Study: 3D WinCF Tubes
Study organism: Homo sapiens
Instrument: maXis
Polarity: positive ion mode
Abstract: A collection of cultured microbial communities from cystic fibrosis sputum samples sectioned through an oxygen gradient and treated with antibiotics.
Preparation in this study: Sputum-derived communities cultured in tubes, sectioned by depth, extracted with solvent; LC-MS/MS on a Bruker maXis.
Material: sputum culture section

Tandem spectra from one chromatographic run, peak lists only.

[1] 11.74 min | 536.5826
peak & m/z (Th) & height % \\
1 & 162.047 & 37 \\
2 & 211.098 & 42 \\
3 & 258.021 & 33 \\
4 & 262.249 & 43 \\
5 & 282.277 & 100 \\
6 & 282.311 & 74 \\
7 & 283.278 & 75 \\
8 & 283.308 & 33 \\
9 & 298.036 & 38 \\
10 & 375.835 & 35 \\
11 & 390.190 & 35 \\
12 & 483.534 & 38 \\
13 & 492.549 & 71 \\
14 & 493.537 & 42 \\
15 & 500.374 & 39 \\
16 & 503.474 & 34 \\
17 & 518.541 & 38 \\
18 & 534.603 & 36 \\

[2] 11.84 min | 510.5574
peak & m/z (Th) & height % \\
1 & 110.070 & 8 \\
2 & 222.972 & 8 \\
3 & 248.162 & 10 \\
4 & 254.287 & 12 \\
5 & 256.264 & 8 \\
6 & 282.311 & 9 \\
7 & 283.298 & 13 \\
8 & 313.296 & 9 \\
9 & 368.827 & 10 \\
10 & 381.324 & 9 \\
11 & 447.325 & 14 \\
12 & 449.318 & 8 \\
13 & 466.318 & 10 \\
14 & 466.408 & 10 \\
15 & 469.336 & 12 \\
16 & 493.564 & 10 \\
17 & 508.576 & 100 \\
18 & 510.562 & 18 \\

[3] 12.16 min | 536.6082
peak & m/z (Th) & height % \\
1 & 232.975 & 10 \\
2 & 259.213 & 11 \\
3 & 281.291 & 21 \\
4 & 282.285 & 11 \\
5 & 284.342 & 10 \\
6 & 295.269 & 11 \\
7 & 300.325 & 10 \\
8 & 336.364 & 17 \\
9 & 337.379 & 11 \\
10 & 389.392 & 10 \\
11 & 424.421 & 15 \\
12 & 469.774 & 11 \\
13 & 490.540 & 11 \\
14 & 496.441 & 11 \\
15 & 519.513 & 10 \\
16 & 519.559 & 12 \\
17 & 534.702 & 13 \\
18 & 536.613 & 100 \\

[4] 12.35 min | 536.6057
peak & m/z (Th) & height % \\
1 & 147.015 & 12 \\
2 & 158.016 & 11 \\
3 & 176.070 & 13 \\
4 & 177.112 & 10 \\
5 & 178.103 & 14 \\
6 & 260.156 & 11 \\
7 & 264.276 & 12 \\
8 & 282.279 & 32 \\
9 & 282.303 & 15 \\
10 & 284.326 & 11 \\
11 & 285.297 & 16 \\
12 & 307.276 & 11 \\
13 & 482.466 & 10 \\
14 & 493.452 & 17 \\
15 & 495.441 & 11 \\
16 & 533.543 & 11 \\
17 & 534.559 & 20 \\
18 & 536.609 & 100 \\

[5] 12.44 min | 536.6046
peak & m/z (Th) & height % \\
1 & 109.102 & 13 \\
2 & 193.009 & 14 \\
3 & 205.119 & 15 \\
4 & 206.833 & 17 \\
5 & 254.280 & 19 \\
6 & 282.279 & 66 \\
7 & 282.315 & 28 \\
8 & 283.286 & 15 \\
9 & 284.290 & 32 \\
10 & 324.297 & 14 \\
11 & 336.362 & 18 \\
12 & 344.230 & 15 \\
13 & 382.362 & 15 \\
14 & 491.436 & 14 \\
15 & 493.435 & 24 \\
16 & 516.198 & 13 \\
17 & 534.592 & 18 \\
18 & 536.599 & 100 \\

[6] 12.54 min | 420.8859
peak & m/z (Th) & height % \\
1 & 90.974 & 66 \\
2 & 108.042 & 66 \\
3 & 132.992 & 75 \\
4 & 146.979 & 100 \\
5 & 158.965 & 60 \\
6 & 162.047 & 60 \\
7 & 186.186 & 75 \\
8 & 190.047 & 63 \\
9 & 200.206 & 62 \\
10 & 256.272 & 55 \\
11 & 308.159 & 63 \\
12 & 313.095 & 54 \\
13 & 323.168 & 97 \\
14 & 336.205 & 79 \\
15 & 365.122 & 71 \\
16 & 378.193 & 76 \\
17 & 383.403 & 55 \\
18 & 419.170 & 56 \\

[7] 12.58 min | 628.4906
peak & m/z (Th) & height % \\
1 & 79.051 & 13 \\
2 & 96.117 & 10 \\
3 & 184.894 & 13 \\
4 & 191.148 & 11 \\
5 & 230.148 & 10 \\
6 & 239.234 & 11 \\
7 & 282.272 & 10 \\
8 & 313.280 & 11 \\
9 & 439.150 & 10 \\
10 & 535.274 & 10 \\
11 & 560.500 & 100 \\
12 & 560.600 & 12 \\
13 & 561.504 & 48 \\
14 & 561.610 & 10 \\
15 & 562.528 & 17 \\
16 & 614.564 & 10 \\
17 & 625.654 & 10 \\
18 & 626.572 & 10 \\

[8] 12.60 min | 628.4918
peak & m/z (Th) & height % \\
1 & 90.975 & 12 \\
2 & 109.080 & 12 \\
3 & 218.910 & 15 \\
4 & 271.192 & 12 \\
5 & 295.004 & 12 \\
6 & 301.020 & 12 \\
7 & 312.046 & 12 \\
8 & 313.288 & 16 \\
9 & 331.274 & 12 \\
10 & 349.299 & 13 \\
11 & 431.164 & 13 \\
12 & 471.662 & 14 \\
13 & 472.755 & 14 \\
14 & 560.502 & 100 \\
15 & 561.507 & 53 \\
16 & 562.508 & 27 \\
17 & 611.292 & 12 \\
18 & 620.909 & 12 \\

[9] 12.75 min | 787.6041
peak & m/z (Th) & height % \\
1 & 137.133 & 12 \\
2 & 138.057 & 9 \\
3 & 148.983 & 7 \\
4 & 164.011 & 12 \\
5 & 170.973 & 7 \\
6 & 184.071 & 100 \\
7 & 185.069 & 11 \\
8 & 186.078 & 12 \\
9 & 224.989 & 9 \\
10 & 241.063 & 7 \\
11 & 315.279 & 8 \\
12 & 406.443 & 9 \\
13 & 503.371 & 7 \\
14 & 510.379 & 7 \\
15 & 649.527 & 9 \\
16 & 748.594 & 9 \\
17 & 785.606 & 17 \\
18 & 787.609 & 27 \\

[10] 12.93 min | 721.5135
peak & m/z (Th) & height % \\
1 & 184.071 & 18 \\
2 & 185.080 & 8 \\
3 & 213.115 & 7 \\
4 & 447.428 & 7 \\
5 & 456.106 & 9 \\
6 & 542.486 & 7 \\
7 & 551.328 & 21 \\
8 & 575.495 & 8 \\
9 & 577.517 & 9 \\
10 & 578.535 & 9 \\
11 & 607.402 & 17 \\
12 & 607.436 & 11 \\
13 & 663.463 & 16 \\
14 & 664.469 & 8 \\
15 & 666.499 & 12 \\
16 & 685.444 & 100 \\
17 & 719.858 & 8 \\
18 & 721.508 & 17 \\

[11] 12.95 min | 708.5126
peak & m/z (Th) & height % \\
1 & 184.070 & 10 \\
2 & 439.194 & 14 \\
3 & 440.203 & 8 \\
4 & 495.270 & 71 \\
5 & 496.267 & 18 \\
6 & 497.274 & 10 \\
7 & 551.329 & 100 \\
8 & 552.333 & 45 \\
9 & 607.152 & 8 \\
10 & 607.392 & 76 \\
11 & 607.466 & 12 \\
12 & 608.397 & 45 \\
13 & 639.493 & 10 \\
14 & 643.537 & 7 \\
15 & 663.455 & 74 \\
16 & 664.460 & 26 \\
17 & 665.459 & 19 \\
18 & 708.509 & 9 \\
